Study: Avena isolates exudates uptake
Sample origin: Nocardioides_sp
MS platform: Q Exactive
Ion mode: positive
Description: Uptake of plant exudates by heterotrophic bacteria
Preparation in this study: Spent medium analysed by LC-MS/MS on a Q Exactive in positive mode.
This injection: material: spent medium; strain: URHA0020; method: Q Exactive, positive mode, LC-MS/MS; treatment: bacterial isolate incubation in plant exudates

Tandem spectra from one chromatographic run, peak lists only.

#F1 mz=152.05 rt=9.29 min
large [> 33 %]: [152.0480]
medium [8–33 %]: [58.0662, 59.0741]
small [≤ 8 %]: [68.0680, 107.0869, 134.0606]

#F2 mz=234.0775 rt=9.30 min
large [> 33 %]: [144.9936, 234.0780]
medium [8–33 %]: [112.0741]
small [≤ 8 %]: [122.0753, 163.0040, 217.0827]

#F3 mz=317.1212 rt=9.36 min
large [> 33 %]: [317.1220]
medium [8–33 %]: [155.0683]
small [≤ 8 %]: [66.9360, 85.0934, 94.0883, 166.9753, 185.0428, 203.0524, 243.9705]

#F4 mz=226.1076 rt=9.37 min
large [> 33 %]: [60.0455]
medium [8–33 %]: [90.0558, 226.1082]
small [≤ 8 %]: [72.0454, 72.9071, 102.9863, 107.0499, 114.9621, 139.0864, 190.0875, 209.9523]

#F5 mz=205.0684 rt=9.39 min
large [> 33 %]: [149.0239, 205.0690]
medium [8–33 %]: [57.0711, 101.0176, 116.0535, 142.0350, 163.9695]
small [≤ 8 %]: [90.0557, 150.0275, 157.8775, 158.0789, 160.0460, 181.9787, 188.0926]

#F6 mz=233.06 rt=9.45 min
large [> 33 %]: [144.9935, 233.0639]
medium [8–33 %]: [112.0740]
small [≤ 8 %]: [128.0709]

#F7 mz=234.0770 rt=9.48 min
large [> 33 %]: [144.9935, 234.0779]
medium [8–33 %]: [112.0740]
small [≤ 8 %]: [145.9969, 163.0042]

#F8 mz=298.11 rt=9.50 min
large [> 33 %]: [136.0623]
medium [8–33 %]: [130.9390, 167.0547, 187.0013, 239.0871, 274.9746]
small [≤ 8 %]: [75.9855, 82.8878, 85.0295, 125.0199, 155.0546, 157.8544, 243.0650, 292.9878]

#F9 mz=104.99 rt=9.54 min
large [> 33 %]: [60.0819, 70.0661, 88.0766]
medium [8–33 %]: [58.0662]

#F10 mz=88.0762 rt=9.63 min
large [> 33 %]: [88.0766]
medium [8–33 %]: [70.0662, 72.0818]
small [≤ 8 %]: [72.0454]

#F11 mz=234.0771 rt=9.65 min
large [> 33 %]: [144.9936, 234.0781]
medium [8–33 %]: [112.0740]
small [≤ 8 %]: [88.0228, 193.1318, 202.1933, 206.9751]

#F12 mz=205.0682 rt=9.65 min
large [> 33 %]: [149.0239, 205.0691]
medium [8–33 %]: [57.0711, 116.0536, 142.0355]
small [≤ 8 %]: [62.9829, 71.0869, 135.0081, 150.0274, 163.9693, 181.9793]

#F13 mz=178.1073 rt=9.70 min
large [> 33 %]: [132.1025, 178.1081]
medium [8–33 %]: [88.0226, 114.0922]
small [≤ 8 %]: [88.0766, 102.0924, 104.0715, 133.1056, 149.0239, 160.0973, 164.9309]

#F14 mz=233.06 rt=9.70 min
large [> 33 %]: [144.9935]
medium [8–33 %]: [112.0739]
small [≤ 8 %]: [66.0122, 68.9135, 73.9474, 162.0146, 174.1281, 192.0258]

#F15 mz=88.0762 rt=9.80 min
large [> 33 %]: [88.0766]
medium [8–33 %]: [70.0662, 72.0818]
small [≤ 8 %]: [72.0454, 72.9992]

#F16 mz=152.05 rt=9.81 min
large [> 33 %]: [152.0476]
medium [8–33 %]: [58.0663, 59.0741]
small [≤ 8 %]: [89.0604, 92.9479, 135.0443, 147.8353]

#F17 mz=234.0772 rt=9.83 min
large [> 33 %]: [144.9936, 234.0779]
medium [8–33 %]: [112.0742]
small [≤ 8 %]: [145.9964, 156.9186, 163.0045]

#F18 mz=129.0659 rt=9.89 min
large [> 33 %]: [84.0454, 129.0665]
small [≤ 8 %]: [55.0554, 58.0662, 69.0345, 73.0770, 82.0663, 83.0613, 84.0688, 86.0610]

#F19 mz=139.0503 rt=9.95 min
large [> 33 %]: [98.9762, 116.9866, 121.0403, 134.9971, 139.0508]
small [≤ 8 %]: [56.9659, 71.9529, 74.0974, 93.0457, 95.0612, 122.0438]

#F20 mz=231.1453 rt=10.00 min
large [> 33 %]: [100.0766, 231.1465]
medium [8–33 %]: [70.0662, 115.0874, 157.0978, 158.0819, 175.1084]
small [≤ 8 %]: [86.9592, 87.9989, 90.0829, 112.0768, 113.0718, 114.0920, 116.0712, 119.0295, 132.1029, 189.1358, 200.1042, 214.1196]

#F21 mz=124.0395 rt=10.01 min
large [> 33 %]: [119.0197, 124.0400]
medium [8–33 %]: [101.0091]
small [≤ 8 %]: [62.0071, 80.0506, 96.0452, 108.8710, 111.0214, 120.0205]

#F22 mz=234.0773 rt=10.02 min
large [> 33 %]: [144.9936, 234.0779]
medium [8–33 %]: [112.0740]
small [≤ 8 %]: [88.0224, 145.9970, 163.0047]

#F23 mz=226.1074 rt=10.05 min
large [> 33 %]: [60.0455]
medium [8–33 %]: [90.0560, 226.1086]
small [≤ 8 %]: [59.9133, 69.0325, 72.0462, 114.9621, 190.0869, 204.1266, 208.0990]

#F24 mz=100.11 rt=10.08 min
large [> 33 %]: [55.0554, 59.0615, 83.0865]
medium [8–33 %]: [56.9659, 71.9529, 100.1131]
small [≤ 8 %]: [58.0297, 60.0453, 69.0346, 70.0661, 72.0454, 72.0819, 82.0666]

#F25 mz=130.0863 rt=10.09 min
large [> 33 %]: [71.0502, 95.0500, 112.0766, 130.0867]
medium [8–33 %]: [60.0455, 67.0552, 69.0709, 84.0454, 84.0817, 94.0660, 113.0602]
small [≤ 8 %]: [58.0479, 60.9973, 66.0267, 70.0661, 72.0819, 88.0765, 114.9622]

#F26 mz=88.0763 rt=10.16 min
large [> 33 %]: [88.0766]
medium [8–33 %]: [70.0662, 72.0818]
small [≤ 8 %]: [71.0692, 72.0455]

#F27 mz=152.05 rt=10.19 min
large [> 33 %]: [152.0477]
medium [8–33 %]: [58.0663, 59.0741]
small [≤ 8 %]: [70.9848, 134.0602, 137.1206]

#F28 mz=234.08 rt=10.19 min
large [> 33 %]: [144.9935, 234.0780]
medium [8–33 %]: [112.0740]
small [≤ 8 %]: [145.9963, 163.0041, 163.9091, 229.8124]

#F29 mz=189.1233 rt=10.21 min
large [> 33 %]: [112.0764, 189.1239]
medium [8–33 %]: [70.0661, 129.1028, 130.0868, 172.0973]
small [≤ 8 %]: [113.0796, 116.0710, 126.0917, 130.0503, 144.1025, 149.0238, 154.0866]

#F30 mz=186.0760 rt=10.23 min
large [> 33 %]: [140.0710, 158.0818, 186.0768]
medium [8–33 %]: [88.0224, 114.0556, 128.0712, 130.0867, 143.0456]
small [≤ 8 %]: [70.0661, 87.0452, 99.0561, 100.0765, 112.0764, 138.0553, 141.0748, 145.0612, 159.0855]

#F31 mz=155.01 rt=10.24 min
large [> 33 %]: [98.9850]
medium [8–33 %]: [57.0346, 155.0109]
small [≤ 8 %]: [95.0612, 116.9955]

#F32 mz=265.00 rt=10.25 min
large [> 33 %]: [223.9776, 241.9883]
medium [8–33 %]: [256.0040]
small [≤ 8 %]: [143.8666, 175.0397, 177.0554, 190.7734, 196.9663, 219.0658, 237.9929]

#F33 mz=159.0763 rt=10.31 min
large [> 33 %]: [131.0820]
medium [8–33 %]: [70.0661, 76.9289, 102.0557, 113.0716, 114.0556, 142.0503, 159.0767]
small [≤ 8 %]: [56.0505, 58.0662, 70.0296, 72.0454, 85.0294, 85.0768, 86.0609, 88.0400, 95.9044, 96.0453, 100.0402, 100.0764, 112.0398, 112.0763, 115.0872, 124.0403, 128.0708, 135.9659, 140.0693]

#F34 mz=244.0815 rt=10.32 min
large [> 33 %]: [130.0505, 226.0717]
medium [8–33 %]: [84.0454, 97.0292, 180.0663, 244.0813]
small [≤ 8 %]: [69.0708, 76.1003, 96.0449, 130.9388, 140.0704, 142.0512, 148.0606, 162.0560, 193.9716, 227.0739, 227.1332]

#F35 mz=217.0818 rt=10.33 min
large [> 33 %]: [84.0453, 106.0506]
medium [8–33 %]: [60.0455, 100.0765, 155.0706, 171.0774, 173.0818, 173.1405, 199.0715, 217.0829]
small [≤ 8 %]: [54.9610, 67.9216, 74.0611, 88.0402, 101.0605, 107.0546, 111.0445, 114.0553, 116.0348, 117.1030, 126.0555, 142.0983, 152.0101, 156.1142, 159.0784, 199.9859]

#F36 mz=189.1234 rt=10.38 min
large [> 33 %]: [112.0765, 189.1241]
medium [8–33 %]: [70.0662, 129.1029, 130.0869, 172.0974]
small [≤ 8 %]: [113.0798, 126.0920, 149.0241, 154.0868, 162.0557]

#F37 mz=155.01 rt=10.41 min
large [> 33 %]: [98.9851]
medium [8–33 %]: [57.0346, 95.0612, 110.0721, 137.0240, 155.0111]
small [≤ 8 %]: [58.0663, 59.0741, 67.0551, 73.0770, 99.0194, 109.1015, 111.0445, 111.0562, 112.0765, 127.0500, 131.9621, 138.0557, 149.9722]

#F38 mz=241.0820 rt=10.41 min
large [> 33 %]: [84.0454, 130.0504, 241.0825]
medium [8–33 %]: [85.0657, 223.0701]
small [≤ 8 %]: [60.0455, 76.8709, 85.0486, 102.0559, 103.0763, 110.0717, 129.0666, 151.9040, 167.0826, 195.0775, 198.9743, 224.0747]

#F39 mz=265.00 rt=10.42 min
large [> 33 %]: [223.9779, 241.9884]
medium [8–33 %]: [256.0040]
small [≤ 8 %]: [132.0661, 175.0395, 177.0548, 219.0649, 237.9926, 247.0719]

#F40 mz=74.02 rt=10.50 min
large [> 33 %]: [56.0506]

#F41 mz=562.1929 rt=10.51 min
large [> 33 %]: [335.0921, 353.1032, 371.1131, 495.1303, 509.1458, 527.1578]
medium [8–33 %]: [155.0112, 293.0808, 303.0662, 307.0977, 311.0936, 321.0769, 339.0851, 496.1412]
small [≤ 8 %]: [77.0767, 365.7688, 510.1571]

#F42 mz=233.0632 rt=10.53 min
large [> 33 %]: [233.0641]
medium [8–33 %]: [144.9938]
small [≤ 8 %]: [56.9778, 57.0281, 73.0942, 80.9488, 112.0742, 168.0662, 174.0764, 186.9235, 205.1230, 212.8827]

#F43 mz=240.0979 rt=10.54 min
large [> 33 %]: [194.0933, 240.0990]
medium [8–33 %]: [95.0613, 166.0982, 212.1037]
small [≤ 8 %]: [60.0455, 84.0456, 91.0559, 102.0558, 110.0726, 196.1095, 222.0880, 223.0735]

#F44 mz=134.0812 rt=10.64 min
large [> 33 %]: [74.0611]
medium [8–33 %]: [88.0767, 134.0816]
small [≤ 8 %]: [56.0506, 70.0660, 75.0643, 98.0609, 116.0712]

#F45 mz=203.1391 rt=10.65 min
large [> 33 %]: [203.1399]
medium [8–33 %]: [84.0818, 98.0973, 130.0869, 143.1186, 157.0498, 161.1292]
small [≤ 8 %]: [57.0648, 99.1006, 102.0922, 105.0195, 115.1239, 126.0921, 133.0501, 157.0385, 167.1190, 168.1470, 172.0974]

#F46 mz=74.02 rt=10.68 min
large [> 33 %]: [56.0506]

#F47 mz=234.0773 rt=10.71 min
large [> 33 %]: [144.9936, 234.0776]
medium [8–33 %]: [112.0741]
small [≤ 8 %]: [55.0031, 71.0613, 88.0226, 153.0711, 160.9938, 174.0770, 193.1308, 206.2270, 216.0887, 231.0031]

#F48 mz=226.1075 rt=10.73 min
large [> 33 %]: [60.0455]
medium [8–33 %]: [90.0559, 226.1088]
small [≤ 8 %]: [56.0504, 107.0503, 114.9622, 121.0404, 147.0452, 190.0885, 208.0976, 217.9889]

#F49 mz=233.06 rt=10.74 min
large [> 33 %]: [144.9936]
medium [8–33 %]: [112.0740, 174.0774, 216.0868]
small [≤ 8 %]: [66.9515, 91.0997, 124.9884, 174.1636, 205.1250, 212.1837, 215.1382]

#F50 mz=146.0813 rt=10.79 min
large [> 33 %]: [82.0661, 100.0766, 128.0713, 146.0818]
medium [8–33 %]: [55.0553, 60.0456, 70.0297, 72.0817, 86.0609, 88.0402, 100.0401]
small [≤ 8 %]: [84.0455, 87.0449, 118.0508, 123.9651, 130.0506, 141.1340]

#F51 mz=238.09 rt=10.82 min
large [> 33 %]: [152.0572, 238.0938]
small [≤ 8 %]: [91.0550, 158.0577, 172.9603]
